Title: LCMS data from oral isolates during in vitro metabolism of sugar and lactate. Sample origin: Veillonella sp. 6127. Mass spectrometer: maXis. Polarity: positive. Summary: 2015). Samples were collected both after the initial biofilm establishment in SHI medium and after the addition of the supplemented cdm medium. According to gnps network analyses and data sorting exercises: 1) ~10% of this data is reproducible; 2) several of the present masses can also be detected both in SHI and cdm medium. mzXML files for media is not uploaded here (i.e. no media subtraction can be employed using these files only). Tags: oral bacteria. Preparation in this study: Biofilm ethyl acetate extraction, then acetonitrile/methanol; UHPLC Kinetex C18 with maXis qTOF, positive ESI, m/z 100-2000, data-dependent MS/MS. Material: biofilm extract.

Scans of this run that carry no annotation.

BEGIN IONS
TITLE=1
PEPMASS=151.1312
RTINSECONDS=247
151.1290 162
149.1175 54
136.1070 167
135.1034 999
134.0961 538
132.0025 50
122.0942 92
120.0818 130
106.0625 90
103.0729 62
END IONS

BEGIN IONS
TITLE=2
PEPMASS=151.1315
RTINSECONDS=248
151.1308 286
148.1148 50
136.1088 261
135.1032 999
134.1229 45
134.0952 470
120.0789 90
118.0628 50
112.9574 45
107.0749 56
END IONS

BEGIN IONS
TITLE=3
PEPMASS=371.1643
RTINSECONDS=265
355.9520 999
348.1031 641
342.0144 579
333.0274 564
329.9944 579
328.9958 778
320.9874 541
313.9438 747
229.9230 595
185.9517 656
END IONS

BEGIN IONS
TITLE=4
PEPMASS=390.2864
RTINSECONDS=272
383.6594 599
367.0193 572
360.8762 726
349.0047 999
339.0029 708
288.9798 572
268.9752 654
263.1483 599
258.9136 627
136.9473 608
END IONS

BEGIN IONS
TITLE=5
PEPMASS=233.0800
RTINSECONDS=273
233.0780 999
194.0410 77
191.9756 115
176.9500 93
160.9885 102
131.0026 174
128.9803 80
119.9604 86
107.0856 122
104.0349 88
END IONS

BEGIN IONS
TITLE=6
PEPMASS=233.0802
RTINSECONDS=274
233.0787 999
229.9913 103
219.9501 103
201.9659 103
179.9729 100
178.1195 80
170.0092 83
141.1125 115
101.0623 116
97.9928 85
END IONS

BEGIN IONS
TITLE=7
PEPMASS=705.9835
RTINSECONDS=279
702.8456 128
645.0244 132
644.0105 999
634.8600 132
631.4097 136
577.0627 138
543.1448 117
508.1076 136
368.2215 130
221.9292 121
END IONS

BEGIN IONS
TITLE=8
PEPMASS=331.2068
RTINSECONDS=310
331.2064 999
315.1833 143
314.1753 143
286.1864 140
267.9156 156
240.1733 140
240.0006 156
210.1846 178
110.0655 136
101.9526 129
END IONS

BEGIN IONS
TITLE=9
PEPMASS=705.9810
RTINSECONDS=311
691.1758 84
646.0308 100
645.0068 146
644.0098 999
602.0229 101
581.7236 90
399.0291 83
383.2192 83
228.9964 100
213.1093 100
END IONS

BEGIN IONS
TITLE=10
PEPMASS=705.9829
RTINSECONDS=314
664.3389 140
646.0453 184
645.0259 431
644.0077 999
602.3812 166
579.2975 145
575.0660 173
557.8111 161
474.7587 140
397.3889 158
END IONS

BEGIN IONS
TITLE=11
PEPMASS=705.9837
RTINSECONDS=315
644.9942 132
644.0087 999
623.0958 124
546.3964 128
460.4753 122
435.3450 132
428.0755 126
374.4419 120
350.8489 120
142.0005 134
END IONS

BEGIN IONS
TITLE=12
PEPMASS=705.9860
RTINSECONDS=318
661.4233 181
645.0109 396
644.0105 999
619.4498 143
502.0248 166
443.8991 129
440.9020 136
427.8985 148
279.1257 157
184.0649 124
END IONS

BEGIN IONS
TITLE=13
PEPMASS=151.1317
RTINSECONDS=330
151.1314 224
137.1124 38
136.1059 127
135.1033 999
134.0954 374
120.0808 100
118.0653 36
116.9282 34
105.0688 37
95.0619 31
END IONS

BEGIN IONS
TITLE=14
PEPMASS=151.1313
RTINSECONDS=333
151.1311 176
136.1061 101
135.1033 999
134.0946 349
132.0035 60
121.0813 41
120.0811 120
114.1004 36
111.0115 38
98.9626 36
END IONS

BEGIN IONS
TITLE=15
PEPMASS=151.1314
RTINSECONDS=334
151.1306 256
148.9978 45
148.1117 53
136.1073 205
135.1039 999
134.0954 514
132.0040 62
120.0822 60
92.0608 52
88.0122 48
END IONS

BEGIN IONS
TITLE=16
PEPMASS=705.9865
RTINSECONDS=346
703.5551 146
645.2978 135
645.0234 425
644.0131 999
539.8984 135
485.6572 144
374.9158 139
294.9685 139
184.0731 130
159.0692 151
END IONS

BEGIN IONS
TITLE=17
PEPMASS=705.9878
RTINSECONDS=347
705.9847 278
659.8429 136
644.0040 999
626.8926 127
603.0506 149
602.1321 129
448.9705 154
407.8072 156
382.4523 151
257.1140 172
END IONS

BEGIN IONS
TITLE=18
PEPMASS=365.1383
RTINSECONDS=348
365.1338 999
335.1702 132
311.0099 155
299.1223 115
289.1188 113
239.2336 136
211.1413 185
174.9728 130
149.1242 128
107.9670 145
END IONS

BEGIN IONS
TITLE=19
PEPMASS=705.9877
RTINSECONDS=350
705.9901 254
671.9166 161
645.0073 256
644.0087 999
431.8516 112
429.1387 114
366.1509 165
249.9620 118
184.0758 132
146.0897 118
END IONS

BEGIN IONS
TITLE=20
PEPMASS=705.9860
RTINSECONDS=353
645.0141 118
644.0110 999
602.0121 193
537.9120 120
413.4088 108
346.9680 132
287.9526 116
229.1321 108
153.0997 130
107.9690 145
END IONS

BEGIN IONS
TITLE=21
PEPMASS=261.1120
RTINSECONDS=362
247.9305 775
242.0989 815
233.1655 762
225.0415 815
222.9621 789
218.9539 801
207.9496 999
178.9627 789
136.0058 736
128.9873 815
END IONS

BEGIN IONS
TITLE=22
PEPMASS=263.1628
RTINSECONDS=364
263.1603 999
261.1200 516
228.9906 508
220.9314 466
212.1489 508
211.9808 483
180.9517 483
145.0117 549
101.9507 491
98.9745 475
END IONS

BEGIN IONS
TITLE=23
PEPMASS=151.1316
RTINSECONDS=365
151.1287 170
137.1116 23
136.1067 96
135.1035 999
134.9402 30
134.0959 315
132.0054 48
125.0754 25
120.0794 66
91.0592 23
END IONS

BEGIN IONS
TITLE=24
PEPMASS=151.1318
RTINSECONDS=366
151.1305 249
136.1078 141
135.1031 999
134.0952 418
131.9995 26
121.0851 50
120.0808 104
115.0506 30
106.0642 73
91.0554 26
END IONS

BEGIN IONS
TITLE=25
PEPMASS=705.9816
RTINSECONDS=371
705.9784 185
667.8784 140
645.0166 131
644.0104 999
486.8775 133
485.9646 136
441.6925 147
385.1466 208
356.0424 131
245.2210 138
END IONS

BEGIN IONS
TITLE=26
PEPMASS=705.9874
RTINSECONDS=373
645.0100 287
644.0064 999
632.9213 134
620.6842 163
583.0016 139
563.5370 163
545.7968 184
397.2147 134
393.8503 136
220.9964 134
END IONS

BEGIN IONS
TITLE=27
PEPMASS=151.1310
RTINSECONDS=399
151.1319 236
149.1170 29
136.1074 152
135.1033 999
134.0948 379
132.0042 54
128.9851 31
121.0869 40
120.0816 84
119.0707 30
END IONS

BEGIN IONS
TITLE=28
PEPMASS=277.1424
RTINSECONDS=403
277.1387 999
257.2464 109
236.0706 100
224.9997 102
219.0619 236
201.0431 384
189.0217 116
173.0475 127
165.9213 104
136.0058 102
END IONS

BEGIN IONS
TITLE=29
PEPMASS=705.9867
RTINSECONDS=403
660.5337 129
646.3604 131
645.0166 213
644.0080 999
641.4971 125
637.4257 133
613.5947 139
564.5487 149
375.4478 129
225.0475 127
END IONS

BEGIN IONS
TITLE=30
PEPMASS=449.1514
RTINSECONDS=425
393.0839 999
355.9562 138
337.0192 436
292.8977 155
288.1487 142
267.9159 146
237.1084 146
178.0534 157
151.0192 142
147.1164 320
END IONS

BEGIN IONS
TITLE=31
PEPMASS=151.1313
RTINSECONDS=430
151.1300 185
148.1102 29
136.1064 102
135.1039 999
134.0958 313
123.0980 30
120.0808 116
115.0547 23
106.0648 36
104.0067 21
END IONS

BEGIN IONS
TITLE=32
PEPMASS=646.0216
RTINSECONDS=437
644.0076 999
643.9243 34
623.0322 35
572.8975 33
542.8860 36
409.1624 50
371.8092 49
371.2031 32
278.9001 35
143.0842 35
END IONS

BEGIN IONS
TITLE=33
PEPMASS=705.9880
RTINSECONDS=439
705.9871 212
686.9402 128
645.0074 143
644.0089 999
641.3865 164
594.3882 166
478.9010 134
472.8490 149
386.9848 141
364.0218 147
END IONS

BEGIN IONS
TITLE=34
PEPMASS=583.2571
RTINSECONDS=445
583.2576 999
569.9999 274
564.5867 176
497.8381 232
496.1935 238
491.8438 174
448.9372 176
343.1255 271
258.9821 204
251.1178 277
END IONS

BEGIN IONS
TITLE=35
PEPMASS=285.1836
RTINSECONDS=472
285.1809 999
253.1156 111
241.9041 117
221.0085 127
213.0778 121
208.9121 125
203.1078 115
157.0204 125
156.9580 121
127.0329 138
END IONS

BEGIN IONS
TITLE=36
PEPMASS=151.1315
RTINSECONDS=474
151.1310 158
137.1128 34
136.1075 173
135.1034 999
134.0962 241
132.0843 29
120.0800 98
110.0047 54
108.0804 56
105.0649 31
END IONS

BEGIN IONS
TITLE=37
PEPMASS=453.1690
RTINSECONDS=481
453.1647 999
433.1396 122
385.9326 116
304.1624 94
299.0197 116
268.2616 105
263.0360 87
208.0156 98
202.9320 111
110.9781 87
END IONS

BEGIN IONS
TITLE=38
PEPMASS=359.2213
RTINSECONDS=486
359.2194 999
357.1976 235
352.0995 54
313.0424 62
263.9276 55
208.0070 52
175.0442 53
163.0090 66
160.9273 60
100.9885 62
END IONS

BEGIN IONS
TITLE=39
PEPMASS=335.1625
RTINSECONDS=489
335.1604 999
331.2124 107
313.9127 107
311.9553 112
289.2107 134
284.1058 102
267.9031 114
245.1994 132
241.1278 143
145.1016 111
END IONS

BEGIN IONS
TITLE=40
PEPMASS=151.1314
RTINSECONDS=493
151.1295 174
136.1067 125
135.1041 999
134.0964 262
132.0031 20
122.0972 32
121.0859 26
120.0792 53
94.0615 28
END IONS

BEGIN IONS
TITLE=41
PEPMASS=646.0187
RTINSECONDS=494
646.0091 129
644.3469 40
644.0106 999
584.1178 49
529.6364 41
445.1840 42
362.9368 39
342.8327 43
218.0568 53
132.9893 39
END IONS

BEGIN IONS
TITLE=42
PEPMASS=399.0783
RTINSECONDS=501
386.9967 173
371.0805 233
357.9896 203
347.9925 176
330.9757 206
238.0289 187
178.9980 292
160.9902 538
149.0563 999
117.9615 236
END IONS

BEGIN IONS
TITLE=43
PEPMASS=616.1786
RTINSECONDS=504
616.1744 999
607.0463 110
558.1661 311
557.1560 219
498.1497 193
476.0180 175
364.9262 144
337.1005 347
303.1601 128
105.0363 152
END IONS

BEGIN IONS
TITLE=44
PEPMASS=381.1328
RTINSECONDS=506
381.1291 999
369.0245 105
343.1298 178
296.9410 74
290.0641 86
253.0237 85
247.9287 75
171.1142 75
149.0604 77
95.0174 81
END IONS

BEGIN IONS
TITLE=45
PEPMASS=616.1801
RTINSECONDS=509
616.1768 999
558.1667 264
557.1617 428
465.8900 115
445.0579 102
424.9115 132
350.9091 102
341.9341 107
334.9011 122
206.9291 99
END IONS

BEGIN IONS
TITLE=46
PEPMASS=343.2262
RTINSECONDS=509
343.2248 999
341.2699 227
341.2065 148
326.0159 127
307.9504 142
291.0750 136
241.1524 127
237.9459 134
221.1831 134
145.0717 140
END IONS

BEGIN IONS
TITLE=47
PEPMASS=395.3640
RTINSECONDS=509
395.3604 999
369.0131 185
336.9949 148
333.1479 188
318.0269 165
261.2025 156
230.1095 154
207.0952 150
197.1990 282
195.9172 145
END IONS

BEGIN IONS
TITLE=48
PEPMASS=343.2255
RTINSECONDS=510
343.2224 999
341.2497 128
323.1179 200
314.9538 141
304.1590 132
269.0510 126
259.9978 126
229.1204 151
215.9343 149
203.9767 143
END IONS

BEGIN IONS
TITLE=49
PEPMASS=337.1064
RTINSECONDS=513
337.1048 999
335.2275 125
314.2054 140
312.9167 160
289.1057 127
236.9033 129
230.9344 127
229.9465 149
217.9187 135
137.1270 138
END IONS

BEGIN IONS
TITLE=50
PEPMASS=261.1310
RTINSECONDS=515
261.1298 999
259.1712 115
221.1180 121
220.1425 115
203.0709 125
198.9586 115
174.9863 117
154.9398 189
113.0698 107
112.0710 119
END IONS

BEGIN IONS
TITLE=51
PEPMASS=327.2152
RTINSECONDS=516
327.2153 999
309.2006 129
286.9879 135
285.2741 158
239.9672 139
235.8691 127
219.9418 131
215.0929 133
147.1189 131
114.9206 141
END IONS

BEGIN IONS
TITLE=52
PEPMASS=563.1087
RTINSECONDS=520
563.1086 999
509.1859 100
486.0925 108
331.8163 99
318.0058 96
298.9405 108
273.1208 108
188.9166 94
186.9250 96
135.0006 88
END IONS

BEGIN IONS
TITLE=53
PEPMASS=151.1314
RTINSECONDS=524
151.1309 138
148.1102 32
138.0888 24
136.1059 123
135.1043 999
134.0952 289
120.0814 114
106.0653 40
END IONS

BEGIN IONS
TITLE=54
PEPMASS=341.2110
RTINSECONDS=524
341.2082 999
303.2330 127
291.2653 129
275.1108 152
271.0918 145
270.0312 129
266.9592 166
198.9822 174
165.0049 124
158.0595 145
END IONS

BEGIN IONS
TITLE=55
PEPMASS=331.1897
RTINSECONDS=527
331.1873 999
329.1964 166
248.9626 118
219.0217 98
199.1563 96
154.9498 106
138.9437 109
109.0638 98
107.0859 199
106.0688 96
END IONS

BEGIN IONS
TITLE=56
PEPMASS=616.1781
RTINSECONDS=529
616.1738 999
601.0297 145
558.1652 136
557.1602 443
507.5612 136
497.1366 134
446.9660 141
326.2279 143
261.1446 145
241.0844 132
END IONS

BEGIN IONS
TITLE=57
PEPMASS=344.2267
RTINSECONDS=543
344.2251 797
342.2498 437
342.2099 999
325.0784 354
289.0378 347
268.9593 388
267.2192 416
266.9980 444
144.9135 458
105.0382 506
END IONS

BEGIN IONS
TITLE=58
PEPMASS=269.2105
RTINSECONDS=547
269.2089 999
261.1123 60
255.1300 65
240.1023 60
198.9653 59
185.1387 66
176.0514 73
164.9435 68
149.0296 78
128.9873 67
END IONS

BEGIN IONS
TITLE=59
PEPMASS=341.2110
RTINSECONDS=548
339.1911 986
316.9062 752
313.0245 789
307.1335 727
303.3158 764
285.1767 690
279.1161 999
273.0087 838
105.0342 764
100.9904 740
END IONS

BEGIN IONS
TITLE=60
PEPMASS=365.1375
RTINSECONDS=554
365.1350 999
325.2095 136
323.2011 47
271.9706 48
264.3027 60
252.9477 48
237.1821 54
233.0654 50
188.0803 45
162.9991 44
END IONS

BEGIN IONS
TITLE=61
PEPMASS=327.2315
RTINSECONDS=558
327.2269 999
325.2141 271
286.3173 132
243.1189 126
240.8465 121
233.0532 143
221.9622 130
221.9266 146
187.0636 128
137.1293 148
END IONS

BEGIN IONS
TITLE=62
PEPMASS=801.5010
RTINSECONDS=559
801.4954 999
783.0699 45
757.9734 45
754.8481 47
737.8198 52
655.3479 47
597.7798 50
455.1277 46
370.9845 59
307.1476 67
END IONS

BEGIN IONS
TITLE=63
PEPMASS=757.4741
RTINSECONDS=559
757.4667 999
719.3887 59
713.7629 63
652.1010 56
531.8828 49
428.9289 51
372.9420 76
365.1428 56
273.1600 55
184.0733 57
END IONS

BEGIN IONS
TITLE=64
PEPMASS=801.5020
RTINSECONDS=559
801.4956 999
764.2656 63
692.5538 65
644.0140 72
451.8982 69
450.9510 83
424.1938 63
359.2116 75
314.1383 70
133.9780 76
END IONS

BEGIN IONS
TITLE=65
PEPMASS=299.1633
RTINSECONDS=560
299.1623 999
289.1394 91
280.8978 112
275.2549 91
267.0860 91
258.2798 157
257.2394 136
239.8561 89
133.0949 122
119.0859 91
END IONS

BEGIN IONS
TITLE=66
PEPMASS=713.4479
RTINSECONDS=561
713.4435 999
682.9036 30
672.8152 27
644.0318 34
573.9649 27
488.1610 27
439.2285 27
325.2580 29
322.9185 32
239.1446 26
END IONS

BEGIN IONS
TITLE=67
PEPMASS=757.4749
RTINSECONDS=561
757.4688 999
755.3438 55
676.3042 62
671.8193 67
644.0403 60
596.0050 58
531.2771 78
498.9668 55
399.2047 60
184.0719 71
END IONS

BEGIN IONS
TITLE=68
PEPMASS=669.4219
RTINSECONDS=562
669.4175 999
400.8010 22
381.2357 22
365.1326 18
362.9292 24
308.8766 21
305.1141 20
279.2227 19
188.0613 17
112.0605 20
END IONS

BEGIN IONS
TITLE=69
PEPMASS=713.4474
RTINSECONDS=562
713.4424 999
654.8486 92
644.0134 91
588.4161 81
586.4722 115
472.3560 83
438.9117 90
427.9775 102
383.2434 83
270.0247 97
END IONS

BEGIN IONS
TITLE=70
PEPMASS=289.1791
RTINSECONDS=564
289.1758 999
287.3079 154
273.2194 154
249.1512 137
206.9234 190
185.0918 209
172.0841 156
158.9290 156
145.9024 135
137.0198 144
END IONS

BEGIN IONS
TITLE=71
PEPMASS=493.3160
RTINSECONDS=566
493.3128 999
442.0987 31
401.1635 29
398.1914 26
397.2426 28
369.1316 27
243.1230 40
242.9824 26
199.1018 39
171.0621 51
END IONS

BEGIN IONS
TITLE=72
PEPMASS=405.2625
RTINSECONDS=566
405.2600 999
374.9318 60
351.9799 61
321.1543 55
272.9661 58
226.0220 60
199.0945 73
197.0526 57
184.0761 101
142.0582 58
END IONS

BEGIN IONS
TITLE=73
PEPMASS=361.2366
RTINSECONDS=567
361.2363 999
359.2109 103
359.1661 101
342.1328 122
330.3712 101
301.9588 123
292.8570 101
247.9087 116
163.0753 118
112.9872 135
END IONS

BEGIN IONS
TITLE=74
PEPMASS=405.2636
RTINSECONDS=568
405.2603 999
379.2635 111
371.0114 135
350.6669 113
349.7023 137
346.6794 109
336.3267 111
318.1476 115
184.0707 115
121.0596 115
END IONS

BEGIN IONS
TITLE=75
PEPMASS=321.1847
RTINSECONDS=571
321.1807 999
303.2291 210
281.1246 157
277.0916 140
273.2192 182
254.9394 163
210.9362 148
207.9351 142
161.1369 133
103.0489 133
END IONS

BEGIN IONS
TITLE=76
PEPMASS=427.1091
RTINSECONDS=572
427.1044 999
409.0664 199
399.1011 174
309.2965 174
300.9358 166
215.0235 313
197.0119 172
179.0015 290
160.9882 332
105.0351 418
END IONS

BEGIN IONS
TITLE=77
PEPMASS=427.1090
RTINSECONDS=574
427.1049 999
399.1051 208
396.0297 135
381.0948 180
365.1295 165
163.0863 148
163.0719 137
160.9884 400
141.9603 145
105.0341 150
END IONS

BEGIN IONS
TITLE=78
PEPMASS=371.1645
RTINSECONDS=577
371.1618 999
348.9996 300
346.2185 162
328.2021 190
299.1915 157
259.9174 157
232.9803 150
229.9223 171
136.9289 147
129.0552 155
END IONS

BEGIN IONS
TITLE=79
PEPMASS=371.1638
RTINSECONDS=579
371.1592 999
352.3132 171
337.3017 241
335.2983 231
283.2643 166
254.2407 173
241.0503 173
221.9324 169
176.9980 169
168.0559 180
END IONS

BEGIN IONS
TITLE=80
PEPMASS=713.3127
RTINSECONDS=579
373.2329 121
373.1601 112
371.2106 142
371.1617 193
368.1432 291
367.1417 830
366.1385 810
365.1356 999
279.1992 106
246.1101 85
END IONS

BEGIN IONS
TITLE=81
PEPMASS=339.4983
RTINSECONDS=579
317.1507 139
297.1055 175
294.0364 119
287.1024 119
220.1217 125
206.9261 121
164.0782 134
163.0752 999
125.0955 123
105.0315 401
END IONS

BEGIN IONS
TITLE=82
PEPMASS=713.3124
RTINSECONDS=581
610.8177 86
372.1629 102
371.2184 81
371.1641 141
370.1493 89
368.1456 277
367.1406 671
366.1384 915
365.1347 999
260.0522 83
END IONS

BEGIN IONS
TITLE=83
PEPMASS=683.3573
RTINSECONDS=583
681.3443 34
366.1364 144
365.1352 999
343.2182 103
342.2107 205
341.2080 919
339.1868 52
322.9507 35
243.0968 31
213.0893 32
END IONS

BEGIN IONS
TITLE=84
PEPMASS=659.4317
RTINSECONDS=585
616.1739 202
498.4735 139
450.9341 137
368.1801 125
366.1442 184
365.1353 327
343.2162 192
342.2078 276
341.2079 999
134.9982 127
END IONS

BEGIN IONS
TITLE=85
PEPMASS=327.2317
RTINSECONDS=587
327.2295 999
325.2186 230
304.3066 51
285.2802 37
283.0869 37
271.1639 43
247.8837 37
237.2434 44
195.0354 44
185.1361 40
END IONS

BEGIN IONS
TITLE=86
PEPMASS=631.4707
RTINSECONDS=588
631.4697 106
629.4005 110
365.1391 97
328.2279 170
327.2285 999
326.2115 140
325.2202 136
314.2089 98
240.9609 97
111.0641 98
END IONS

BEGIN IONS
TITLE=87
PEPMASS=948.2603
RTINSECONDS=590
929.5258 159
868.1321 137
701.8923 132
644.0160 193
329.2387 195
328.2336 320
327.2276 999
326.2144 172
325.2162 410
226.9565 155
END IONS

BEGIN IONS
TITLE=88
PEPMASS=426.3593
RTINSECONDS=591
426.3586 999
419.1743 360
401.1693 227
365.1439 145
340.8677 133
327.1776 122
310.1055 142
280.8912 147
177.9154 124
144.1075 129
END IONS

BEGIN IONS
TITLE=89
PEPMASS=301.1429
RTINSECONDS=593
301.1404 999
285.2281 115
283.2033 96
266.0983 121
258.2166 110
257.2248 118
257.0826 106
245.0739 149
213.1218 101
183.1107 97
END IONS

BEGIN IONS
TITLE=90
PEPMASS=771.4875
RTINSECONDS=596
771.4849 999
708.8588 144
703.7601 141
648.9238 134
576.1367 113
483.3101 158
449.0725 139
312.9051 111
270.9870 137
264.9762 120
END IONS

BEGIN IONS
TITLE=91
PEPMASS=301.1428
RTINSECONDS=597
301.1412 999
285.2306 179
266.9626 126
262.0428 117
258.2794 182
243.1377 103
240.0984 169
217.1228 113
181.0322 107
159.1147 109
END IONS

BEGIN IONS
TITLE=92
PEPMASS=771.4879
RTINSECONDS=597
771.4850 999
714.5452 69
710.9959 82
643.9954 144
552.3871 73
497.1505 75
376.9539 73
369.4339 99
366.9517 82
237.1791 68
END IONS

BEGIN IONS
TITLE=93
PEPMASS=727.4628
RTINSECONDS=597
727.4612 999
665.3871 125
642.3600 130
639.6542 127
511.8795 123
473.2172 119
438.8326 132
418.9636 115
304.1937 119
133.0973 132
END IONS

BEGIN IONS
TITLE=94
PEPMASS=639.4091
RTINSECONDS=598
639.4078 999
596.0734 145
557.4645 182
549.9482 152
406.8440 140
364.2840 145
359.2231 145
341.2157 140
301.1410 204
227.1875 147
END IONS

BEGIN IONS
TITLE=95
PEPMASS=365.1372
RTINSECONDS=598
365.1338 999
345.2469 120
327.2229 406
323.2120 111
308.2404 146
305.9630 115
305.1733 111
232.8528 122
212.9355 122
101.9548 104
END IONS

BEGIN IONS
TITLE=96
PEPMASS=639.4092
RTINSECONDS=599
639.4047 999
630.9410 75
565.4860 94
481.2428 82
410.8318 83
363.2364 80
341.2112 131
337.1083 96
323.2049 74
319.1638 75
END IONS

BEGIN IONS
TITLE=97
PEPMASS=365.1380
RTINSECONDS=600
365.1335 386
355.3672 61
327.2287 999
325.2137 136
324.0426 59
287.2358 134
210.9710 65
168.0122 71
147.1165 58
133.1005 62
END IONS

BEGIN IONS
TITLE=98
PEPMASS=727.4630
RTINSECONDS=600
727.4604 999
672.4026 74
589.5609 101
574.0272 77
560.0612 81
438.3324 77
421.2488 93
330.2555 74
250.1701 93
122.0668 94
END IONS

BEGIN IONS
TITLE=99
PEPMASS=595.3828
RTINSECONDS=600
595.3789 999
446.8568 96
418.9187 101
331.1640 99
328.2267 275
327.2286 527
315.1940 111
303.0319 110
227.1274 133
131.0001 111
END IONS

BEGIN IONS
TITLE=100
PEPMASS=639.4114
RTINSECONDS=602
639.4064 999
594.9611 48
553.2891 93
542.2834 51
486.9703 63
345.9424 55
339.1934 101
338.1065 46
337.1004 71
327.2284 228
END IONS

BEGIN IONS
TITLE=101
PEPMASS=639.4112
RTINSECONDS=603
639.4073 999
637.3659 49
553.2930 53
546.4067 48
339.1900 84
337.1042 113
328.2271 72
327.2272 145
195.0018 45
184.0734 46
END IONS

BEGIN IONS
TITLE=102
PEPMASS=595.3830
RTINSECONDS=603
595.3825 999
532.4982 95
509.2656 175
469.2340 85
417.9498 85
328.2323 135
327.2274 291
293.2133 110
257.1304 89
185.0738 96
END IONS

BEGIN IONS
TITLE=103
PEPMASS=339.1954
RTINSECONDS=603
339.1929 999
337.2946 100
337.1068 130
320.7372 78
298.9610 77
284.0219 112
281.1882 84
246.9852 92
183.1403 77
149.1341 87
END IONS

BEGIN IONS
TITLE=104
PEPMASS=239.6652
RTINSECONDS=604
225.1449 900
218.1332 999
196.0988 671
182.0872 744
174.0750 395
168.0767 349
167.0708 661
165.1098 385
151.0897 427
140.0604 395
END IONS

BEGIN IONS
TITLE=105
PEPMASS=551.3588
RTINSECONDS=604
551.3522 999
489.9438 75
465.2489 99
432.2909 84
343.2263 87
301.3437 77
252.1192 75
184.9899 94
184.0707 85
172.0710 74
END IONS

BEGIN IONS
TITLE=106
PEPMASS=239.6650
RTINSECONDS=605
225.1445 999
218.1331 678
204.1177 225
195.0922 231
181.1561 305
176.0938 247
165.1020 414
135.1162 241
135.0560 222
126.0590 280
END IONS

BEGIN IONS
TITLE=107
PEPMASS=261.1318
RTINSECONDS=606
261.1306 999
259.2773 101
237.1239 91
222.1877 85
206.1055 112
203.1362 178
196.9745 80
160.9930 99
132.9389 98
117.0059 98
END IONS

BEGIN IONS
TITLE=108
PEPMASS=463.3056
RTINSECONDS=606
463.3025 999
443.8707 167
394.8892 163
377.1935 226
333.9695 161
327.2209 148
295.3589 156
260.0717 182
204.8787 145
96.1206 145
END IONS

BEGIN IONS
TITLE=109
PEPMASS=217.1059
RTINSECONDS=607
217.1047 999
205.1238 110
183.1107 118
179.0401 90
174.9976 74
168.0199 114
135.8528 105
134.9589 94
128.9852 112
101.9368 79
END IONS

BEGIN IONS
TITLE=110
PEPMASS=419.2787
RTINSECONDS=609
392.9903 675
355.9490 942
344.3231 999
339.1943 689
330.9214 703
204.9471 661
180.9626 957
160.9248 858
155.0683 647
135.0029 886
END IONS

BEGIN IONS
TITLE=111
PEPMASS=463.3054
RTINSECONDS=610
463.3013 999
414.3366 51
384.0776 49
377.1959 111
341.4044 52
316.9419 49
279.2027 46
249.1450 49
215.0874 49
159.0745 49
END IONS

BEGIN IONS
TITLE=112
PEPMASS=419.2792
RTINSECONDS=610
419.2755 999
403.1632 62
397.7310 121
366.4333 87
354.6660 95
348.0296 80
259.0232 59
209.0876 79
143.0271 79
115.9641 60
END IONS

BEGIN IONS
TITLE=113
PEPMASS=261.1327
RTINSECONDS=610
261.1305 999
259.2827 75
203.1428 103
200.7718 72
180.9438 72
169.0172 75
168.9422 81
142.9726 91
136.9196 82
127.8845 73
END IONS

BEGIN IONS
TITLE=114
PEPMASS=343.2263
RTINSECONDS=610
343.2237 999
341.2041 647
333.1371 168
318.9756 179
299.1263 165
265.1544 168
262.2587 200
166.9922 171
161.1344 198
155.1432 173
END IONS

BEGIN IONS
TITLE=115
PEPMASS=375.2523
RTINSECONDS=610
375.2485 999
372.1931 100
366.7572 128
341.1434 109
313.2037 95
310.8560 95
298.8888 100
245.9511 131
195.0130 97
131.0047 95
END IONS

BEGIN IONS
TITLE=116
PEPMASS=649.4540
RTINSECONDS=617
649.4471 999
462.9651 133
444.8565 119
347.2698 115
345.2352 119
344.8291 144
344.2370 156
343.2234 165
328.2289 149
145.9577 112
END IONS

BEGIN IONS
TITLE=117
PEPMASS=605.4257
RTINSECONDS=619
605.4194 999
451.8476 98
438.7158 117
365.1353 132
362.8875 98
357.1929 98
327.2292 258
256.1771 130
228.9818 119
148.1127 102
END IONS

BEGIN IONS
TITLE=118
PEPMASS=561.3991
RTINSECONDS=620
561.3962 999
559.1573 107
510.5025 105
502.3291 98
484.2732 100
470.9556 98
447.2104 119
327.2317 100
214.9207 119
135.0098 128
END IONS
